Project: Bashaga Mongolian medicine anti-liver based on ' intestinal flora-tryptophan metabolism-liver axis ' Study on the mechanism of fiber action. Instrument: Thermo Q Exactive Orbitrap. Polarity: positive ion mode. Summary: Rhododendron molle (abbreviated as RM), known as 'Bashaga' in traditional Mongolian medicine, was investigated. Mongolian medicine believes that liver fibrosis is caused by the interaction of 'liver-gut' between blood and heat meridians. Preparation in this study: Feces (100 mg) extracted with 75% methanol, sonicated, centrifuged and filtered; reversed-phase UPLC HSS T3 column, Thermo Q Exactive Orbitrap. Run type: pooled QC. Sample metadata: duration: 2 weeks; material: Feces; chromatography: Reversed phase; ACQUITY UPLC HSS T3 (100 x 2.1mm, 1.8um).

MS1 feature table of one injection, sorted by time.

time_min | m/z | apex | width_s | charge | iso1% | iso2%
7.99 | 160.9838 | 1.6e5 | 141 | - | - | -
7.99 | 412.2332 | 1.6e5 | 30 | - | - | -
8.02 | 359.2947 | 2.4e6 | 11 | - | - | -
8.02 | 441.3004 | 1.7e6 | 9 | 1 | 36 | -
8.02 | 179.1433 | 9.7e5 | 17 | 1 | 16 | -
8.02 | 455.3523 | 9.7e5 | 13 | 1 | 35 | -
8.02 | 197.1539 | 7.3e5 | 11 | - | - | -
8.02 | 133.1015 | 6.0e5 | 11 | - | - | -
8.02 | 312.2536 | 6.0e5 | 13 | - | - | -
8.02 | 490.2910 | 5.7e5 | 7 | - | - | -
8.02 | 630.4427 | 5.0e5 | 9 | - | - | -
8.02 | 185.1540 | 5.0e5 | 11 | - | - | -
8.02 | 399.3263 | 4.7e5 | 11 | - | - | -
8.02 | 111.1173 | 4.5e5 | 11 | - | - | -
8.02 | 341.2844 | 4.4e5 | 13 | - | - | -
8.02 | 221.2266 | 3.9e5 | 13 | - | - | -
8.02 | 377.2693 | 3.9e5 | 11 | - | - | -
8.02 | 466.3314 | 3.8e5 | 13 | - | - | -
8.02 | 171.1383 | 3.8e5 | 11 | - | - | -
8.02 | 398.2418 | 2.8e5 | 20 | - | - | -
8.02 | 123.1172 | 2.8e5 | 11 | - | - | -
8.02 | 165.1641 | 2.2e5 | 9 | - | - | -
8.02 | 499.3410 | 2.1e5 | 11 | - | - | -
8.02 | 130.1541 | 2.0e5 | 30 | - | - | -
8.02 | 515.3716 | 2.0e5 | 22 | - | - | -
8.02 | 143.1069 | 1.8e5 | 9 | - | - | -
8.02 | 438.3449 | 1.8e5 | 24 | - | - | -
8.02 | 141.0912 | 1.8e5 | 24 | - | - | -
8.02 | 464.3459 | 1.7e5 | 13 | - | - | -
8.02 | 607.4555 | 1.7e5 | 13 | - | - | -
8.02 | 114.1281 | 1.6e5 | 63 | - | - | -
8.02 | 459.3110 | 1.6e5 | 22 | - | - | -
8.02 | 501.3199 | 1.6e5 | 13 | - | - | -
8.06 | 317.2090 | 2.4e6 | 11 | 1 | 19 | -
8.06 | 394.2042 | 2.4e6 | 9 | 1 | 20 | 66
8.06 | 110.5222 | 2.0e6 | 9 | - | - | -
8.06 | 330.2641 | 2.0e6 | 9 | 1 | 20 | -
8.06 | 109.0229 | 1.7e6 | 9 | 1 | 9 | -
8.06 | 141.9588 | 8.8e5 | 9 | - | - | -
8.06 | 193.1590 | 8.7e5 | 11 | - | - | -
8.06 | 161.1327 | 7.6e5 | 11 | - | - | -
8.06 | 453.3368 | 7.5e5 | 9 | - | - | -
8.06 | 207.1747 | 7.2e5 | 11 | - | - | -
8.06 | 147.1171 | 6.7e5 | 9 | - | - | -
8.06 | 149.1328 | 6.2e5 | 11 | - | - | -
8.06 | 211.1695 | 5.8e5 | 9 | - | - | -
8.06 | 163.1483 | 5.8e5 | 11 | - | - | -
8.06 | 165.1277 | 5.7e5 | 11 | - | - | -
8.06 | 398.1999 | 5.5e5 | 15 | - | - | -
8.06 | 135.1171 | 4.9e5 | 24 | - | - | -
8.06 | 199.1696 | 4.9e5 | 11 | - | - | -
8.06 | 225.1852 | 4.7e5 | 15 | - | - | -
8.06 | 167.1433 | 4.5e5 | 11 | - | - | -
8.06 | 169.1226 | 4.2e5 | 13 | - | - | -
8.06 | 151.1120 | 4.0e5 | 11 | - | - | -
8.06 | 378.2322 | 4.0e5 | 13 | - | - | -
8.06 | 181.1590 | 3.9e5 | 11 | - | - | -
8.06 | 110.5207 | 3.9e5 | 13 | - | - | -
8.06 | 172.9566 | 3.7e5 | 19 | - | - | -
8.06 | 210.1330 | 3.4e5 | 9 | - | - | -
8.06 | 110.5190 | 3.3e5 | 11 | - | - | -
8.06 | 125.1329 | 3.3e5 | 9 | - | - | -
8.06 | 153.1276 | 3.0e5 | 11 | - | - | -
8.06 | 119.0860 | 2.8e5 | 11 | - | - | -
8.06 | 130.5336 | 2.8e5 | 46 | - | - | -
8.06 | 179.1797 | 2.8e5 | 11 | - | - | -
8.06 | 157.1226 | 2.6e5 | 9 | - | - | -
8.06 | 130.5219 | 2.2e5 | 78 | - | - | -
8.06 | 139.1120 | 2.2e5 | 19 | - | - | -
8.06 | 155.1069 | 2.0e5 | 11 | - | - | -
8.06 | 137.0963 | 1.9e5 | 22 | - | - | -
8.06 | 166.9833 | 1.9e5 | 85 | - | - | -
8.06 | 239.2006 | 1.8e5 | 11 | - | - | -
8.06 | 125.9645 | 1.7e5 | 120 | - | - | -
8.06 | 392.1734 | 1.5e5 | 13 | - | - | -
8.06 | 137.1327 | 1.5e5 | 28 | - | - | -
8.06 | 393.3153 | 1.5e5 | 33 | - | - | -
8.09 | 586.4160 | 6.0e5 | 11 | - | - | -
8.09 | 441.3732 | 5.9e5 | 11 | - | - | -
8.09 | 375.3260 | 2.6e5 | 9 | - | - | -
8.13 | 423.3624 | 2.0e6 | 11 | 1 | 30 | -
8.13 | 322.2743 | 1.1e6 | 11 | - | - | -
8.13 | 393.3365 | 2.2e5 | 11 | - | - | -
8.17 | 351.2509 | 2.0e6 | 15 | 1 | 23 | -
8.17 | 481.2927 | 8.1e5 | 11 | - | - | -
8.17 | 313.2738 | 8.1e5 | 15 | - | - | -
8.17 | 717.3963 | 7.7e5 | 22 | 1 | 40 | -
8.17 | 501.3557 | 5.7e5 | 20 | 1 | 42 | -
8.17 | 475.3268 | 5.6e5 | 9 | - | - | -
8.17 | 349.2352 | 5.5e5 | 13 | - | - | -
8.17 | 631.3591 | 3.7e5 | 24 | 1 | 40 | -
8.17 | 316.1834 | 2.3e5 | 48 | - | - | -
8.17 | 739.3772 | 2.2e5 | 15 | - | - | -
8.17 | 453.3579 | 2.2e5 | 9 | - | - | -
8.17 | 367.2633 | 1.8e5 | 9 | - | - | -
8.17 | 503.3355 | 1.6e5 | 33 | - | - | -
8.20 | 409.3317 | 1.4e6 | 9 | - | - | -
8.20 | 484.3427 | 1.1e6 | 9 | - | - | -
8.20 | 510.3559 | 1.1e6 | 9 | - | - | -
8.20 | 453.3189 | 9.0e5 | 9 | - | - | -
